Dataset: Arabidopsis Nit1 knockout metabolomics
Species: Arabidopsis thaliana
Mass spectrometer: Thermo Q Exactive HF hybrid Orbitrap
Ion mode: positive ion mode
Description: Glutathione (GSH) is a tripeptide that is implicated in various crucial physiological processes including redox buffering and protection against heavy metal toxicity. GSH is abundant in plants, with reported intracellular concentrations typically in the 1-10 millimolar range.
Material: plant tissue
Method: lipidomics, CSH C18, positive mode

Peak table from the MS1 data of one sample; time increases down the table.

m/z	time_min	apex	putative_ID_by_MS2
1095.059	12.34	1.1e7
150.027	12.34	6.1e6
369.352	12.36	8.7e7	C27H45+
1027.980	12.36	6.1e6
1045.006	12.37	2.3e7
149.024	12.39	7.0e7	C8H5O3+
150.027	12.41	6.0e6
280.163	12.42	2.2e7
205.086	12.42	2.0e7	C12H13O3+
391.285	12.46	2.2e7
158.027	12.48	1.5e7
279.160	12.51	1.2e8
149.024	12.59	7.5e7	C8H5O3+
130.159	12.68	5.0e7	C8H20N+
301.142	12.68	1.8e7
228.105	12.69	7.2e6	C11H18NO2S+
226.952	12.71	8.9e6
186.058	12.71	4.3e7
